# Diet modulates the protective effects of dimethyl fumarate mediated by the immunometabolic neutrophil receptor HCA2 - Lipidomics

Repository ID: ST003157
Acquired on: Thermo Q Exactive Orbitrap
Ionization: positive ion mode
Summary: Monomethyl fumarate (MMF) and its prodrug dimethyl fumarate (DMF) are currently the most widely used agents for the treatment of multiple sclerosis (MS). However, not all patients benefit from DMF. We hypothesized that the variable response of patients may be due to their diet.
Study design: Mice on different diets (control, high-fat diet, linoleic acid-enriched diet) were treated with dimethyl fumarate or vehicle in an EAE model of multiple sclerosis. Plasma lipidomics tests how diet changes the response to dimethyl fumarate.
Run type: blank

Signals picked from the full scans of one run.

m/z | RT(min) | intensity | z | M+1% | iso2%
1236.182 | 12.03 | 1.2e4 | 1 | 122 | -
960.775 | 12.10 | 3.1e4 | 1 | 56 | 23
563.467 | 12.15 | 1.9e4 | 1 | 36 | -
1026.198 | 12.20 | 3.0e4 | 1 | 100 | 101
800.620 | 12.23 | 7.3e3 | - | - | -
949.771 | 12.40 | 1.2e4 | 1 | 54 | -
853.861 | 12.40 | 9.2e3 | - | - | -
870.801 | 12.40 | 6.8e3 | - | - | -
923.769 | 12.48 | 6.9e3 | - | - | -
560.848 | 12.50 | 8.2e3 | - | - | -
822.845 | 12.50 | 7.0e3 | - | - | -
954.831 | 12.52 | 9.3e3 | - | - | -
1179.211 | 12.52 | 8.1e3 | - | - | -
886.842 | 12.52 | 7.9e3 | - | - | -
635.881 | 12.52 | 7.3e3 | - | - | -
574.888 | 12.55 | 1.7e4 | - | - | -
299.062 | 12.55 | 8.4e3 | - | - | -
543.147 | 12.55 | 7.7e3 | - | - | -
1128.794 | 12.55 | 7.5e3 | - | - | -
830.810 | 12.55 | 7.5e3 | - | - | -
503.108 | 12.57 | 1.4e4 | - | - | -
725.165 | 12.57 | 1.3e4 | - | - | -
726.166 | 12.57 | 1.2e4 | - | - | -
1131.767 | 12.57 | 9.4e3 | - | - | -
982.815 | 12.57 | 8.9e3 | - | - | -
367.992 | 12.57 | 8.7e3 | - | - | -
485.114 | 12.57 | 8.3e3 | - | - | -
1016.803 | 12.57 | 8.2e3 | - | - | -
863.832 | 12.57 | 7.7e3 | - | - | -
1049.768 | 12.57 | 7.6e3 | - | - | -
686.871 | 12.57 | 7.3e3 | - | - | -
896.883 | 12.57 | 6.9e3 | - | - | -
684.616 | 12.57 | 6.8e3 | - | - | -
931.817 | 12.57 | 6.8e3 | - | - | -
643.836 | 12.57 | 6.8e3 | - | - | -
1138.824 | 12.59 | 1.1e4 | - | - | -
884.819 | 12.59 | 9.9e3 | - | - | -
1178.777 | 12.59 | 8.1e3 | - | - | -
600.870 | 12.59 | 7.8e3 | - | - | -
429.089 | 12.59 | 7.4e3 | - | - | -
1065.775 | 12.59 | 7.1e3 | - | - | -
524.875 | 12.59 | 7.0e3 | - | - | -
912.815 | 12.61 | 1.0e4 | - | - | -
675.518 | 12.61 | 9.4e3 | - | - | -
1077.798 | 12.61 | 8.3e3 | - | - | -
438.380 | 12.61 | 8.3e3 | - | - | -
1209.786 | 12.61 | 6.9e3 | - | - | -
589.481 | 12.64 | 2.4e4 | 1 | 45 | -
940.813 | 12.64 | 8.6e3 | - | - | -
805.846 | 12.64 | 7.7e3 | - | - | -
771.855 | 12.64 | 6.9e3 | - | - | -
740.843 | 12.64 | 6.8e3 | - | - | -
451.892 | 12.66 | 9.8e3 | - | - | -
688.523 | 12.66 | 7.7e3 | - | - | -
951.044 | 12.66 | 6.9e3 | - | - | -
1022.819 | 12.66 | 6.9e3 | - | - | -
972.790 | 12.78 | 6.7e3 | - | - | -
1263.373 | 12.80 | 9.7e3 | - | - | -
635.881 | 12.80 | 8.2e3 | - | - | -
1100.765 | 12.80 | 7.8e3 | 1 | 65 | -
965.804 | 12.80 | 6.8e3 | - | - | -
1063.785 | 12.82 | 9.0e3 | - | - | -
297.241 | 12.82 | 7.0e3 | - | - | -
615.498 | 12.85 | 1.9e4 | 1 | 40 | -
1250.381 | 12.85 | 8.8e3 | 1 | 72 | -
1047.808 | 12.85 | 8.0e3 | - | - | -
944.800 | 12.85 | 7.9e3 | - | - | -
560.849 | 12.85 | 7.0e3 | - | - | -
1176.214 | 12.87 | 1.7e4 | 1 | 107 | 101
1248.380 | 12.87 | 8.0e3 | - | - | -
1004.807 | 12.87 | 7.8e3 | - | - | -
1262.369 | 12.87 | 7.8e3 | - | - | -
672.857 | 12.87 | 7.6e3 | - | - | -
631.577 | 12.87 | 7.3e3 | - | - | -
890.833 | 12.87 | 6.7e3 | - | - | -
641.514 | 12.89 | 1.8e4 | 1 | 57 | -
577.482 | 12.89 | 1.1e4 | - | - | -
1086.330 | 12.92 | 1.5e4 | 1 | 86 | 100
846.844 | 12.92 | 1.2e4 | - | - | -
1141.800 | 12.92 | 8.7e3 | - | - | -
996.831 | 12.92 | 6.9e3 | - | - | -
961.809 | 12.92 | 6.7e3 | - | - | -
822.847 | 12.97 | 7.6e3 | - | - | -
616.877 | 12.99 | 8.1e3 | - | - | -
872.723 | 13.04 | 3.3e4 | 1 | 62 | -
788.617 | 13.04 | 2.1e4 | 1 | 48 | -
1056.283 | 13.14 | 1.3e4 | 1 | 103 | 97
1131.775 | 13.19 | 6.9e3 | - | - | -
919.821 | 13.24 | 7.6e3 | - | - | -
577.483 | 13.33 | 1.2e4 | 1 | 35 | -
407.046 | 13.36 | 1.3e4 | - | - | -
456.886 | 13.36 | 9.8e3 | - | - | -
1176.215 | 13.36 | 9.0e3 | 1 | 108 | -
407.010 | 13.38 | 8.5e3 | - | - | -
510.892 | 13.38 | 7.7e3 | - | - | -
1009.811 | 13.41 | 6.9e3 | - | - | -
1020.794 | 13.43 | 7.0e3 | - | - | -
767.604 | 13.53 | 9.9e3 | - | - | -
924.774 | 13.53 | 7.1e3 | - | - | -
828.696 | 13.58 | 2.2e4 | 1 | 52 | -
